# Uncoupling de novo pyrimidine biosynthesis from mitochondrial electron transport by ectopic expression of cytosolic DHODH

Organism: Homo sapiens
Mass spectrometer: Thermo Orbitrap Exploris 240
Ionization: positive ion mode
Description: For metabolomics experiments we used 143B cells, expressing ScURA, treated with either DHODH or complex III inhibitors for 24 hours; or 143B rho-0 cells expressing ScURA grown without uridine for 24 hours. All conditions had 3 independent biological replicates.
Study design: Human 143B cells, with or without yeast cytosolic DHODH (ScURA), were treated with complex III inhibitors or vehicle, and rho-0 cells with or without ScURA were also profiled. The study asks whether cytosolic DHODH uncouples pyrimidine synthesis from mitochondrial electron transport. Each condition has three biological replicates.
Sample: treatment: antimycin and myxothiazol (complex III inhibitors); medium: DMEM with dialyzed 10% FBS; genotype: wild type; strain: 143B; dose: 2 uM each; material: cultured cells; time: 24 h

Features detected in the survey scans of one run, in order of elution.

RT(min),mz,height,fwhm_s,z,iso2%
2.86,220.136,8.0e4,8,-,-
2.88,184.097,1.0e6,7,-,-
2.88,258.074,8.0e5,28,-,-
2.88,171.149,6.3e5,96,-,-
2.88,134.027,1.6e5,20,-,-
2.91,190.107,6.9e5,9,-,-
2.91,175.108,1.6e5,16,-,-
2.91,150.112,1.6e5,29,-,-
2.91,323.181,1.1e5,22,-,-
2.91,220.138,9.1e4,7,-,-
2.91,220.096,9.0e4,18,-,-
2.92,195.123,4.1e5,14,-,-
2.94,220.125,7.5e5,12,-,-
2.94,306.122,2.1e5,26,-,-
2.94,269.101,7.8e4,18,-,-
2.95,120.081,8.3e5,7,-,-
2.97,184.097,8.0e5,9,1,-
2.97,220.127,4.0e5,12,-,-
2.97,246.114,1.3e5,22,-,-
2.97,220.134,1.1e5,20,-,-
2.97,220.074,8.2e4,13,-,-
2.97,261.134,7.6e4,21,-,-
2.98,616.191,1.4e5,10,1,-
2.98,226.927,8.5e4,20,-,-
2.98,242.106,7.7e4,7,-,-
3.00,479.192,1.1e5,17,-,-
3.02,594.210,1.6e5,13,-,-
3.02,564.205,9.0e4,24,-,-
3.03,290.124,1.3e5,19,-,-
3.03,307.131,1.3e5,28,-,-
3.03,305.136,1.0e5,12,-,-
3.06,355.123,9.6e4,28,-,-
3.08,586.187,1.8e5,31,-,-
3.08,162.076,1.3e5,26,-,-
3.09,376.102,2.6e5,37,-,-
3.09,309.127,1.9e5,28,-,-
3.11,195.123,3.7e5,4,-,-
3.11,136.062,1.4e5,35,-,-
3.11,255.098,1.4e5,26,-,-
3.12,205.118,2.7e5,23,-,-
3.14,397.080,2.7e5,33,-,-
3.14,166.081,8.9e4,12,-,-
3.14,328.139,8.9e4,20,-,-
3.14,608.169,8.0e4,36,-,-
3.16,355.112,2.6e5,29,-,-
3.17,354.120,9.8e5,30,-,-
3.20,246.145,3.3e5,30,-,-
3.22,190.107,7.3e5,10,-,-
3.22,391.072,2.1e5,29,1,-
3.22,96.044,1.7e5,17,-,-
3.23,85.076,1.5e5,5,-,-
3.30,166.081,1.6e5,13,-,-
3.31,121.084,4.1e5,10,-,-
3.31,114.066,1.8e5,18,-,-
3.33,132.102,3.7e5,5,-,-
3.34,166.081,3.4e5,9,-,-
3.34,130.050,3.4e5,9,-,-
3.34,146.118,1.8e5,21,-,-
3.36,190.107,8.5e5,8,-,-
3.36,115.087,6.9e5,7,-,-
3.36,189.073,4.1e5,22,-,-
3.36,100.112,1.3e5,122,-,-
3.36,253.118,1.2e5,12,-,-
3.36,230.248,7.8e4,35,-,-
3.39,149.060,4.5e5,7,-,-
3.42,250.051,6.0e5,181,-,-
3.44,166.081,4.8e5,19,-,-
3.44,216.066,1.9e5,94,-,-
3.45,195.123,4.3e5,21,-,-
3.45,120.083,2.6e5,5,-,-
3.45,212.098,2.2e5,5,-,-
3.45,192.069,7.6e4,12,-,-
3.47,149.060,9.0e5,5,-,-
3.47,294.155,4.1e5,20,1,-
3.47,276.144,1.6e5,16,-,-
3.47,316.137,1.2e5,17,-,-
3.48,445.165,2.4e5,96,1,-
3.48,254.160,1.2e5,13,-,-
3.48,548.297,9.9e4,17,-,-
3.50,175.108,1.1e5,21,-,-
3.51,195.088,2.4e5,27,-,-
3.51,232.129,1.8e5,26,-,-
3.51,167.094,9.0e4,6,-,-
3.51,77.039,8.6e4,7,-,-
3.51,104.058,8.2e4,14,-,-
3.51,148.076,7.7e4,20,-,-
3.53,190.107,9.7e5,18,-,-
3.53,168.093,8.5e5,16,-,-
3.53,259.069,5.3e5,13,1,-
3.53,194.117,2.8e5,107,-,-
3.53,166.075,2.3e5,12,-,-
3.53,405.221,1.9e5,20,-,-
3.53,166.098,1.8e5,5,-,-
3.53,213.095,1.5e5,21,-,-
3.53,178.006,1.4e5,19,-,-
3.53,166.106,1.3e5,10,-,-
3.53,304.059,1.1e5,7,-,-
3.53,341.182,1.1e5,23,-,-
3.53,423.183,1.1e5,26,-,-
3.53,281.051,1.0e5,13,-,-
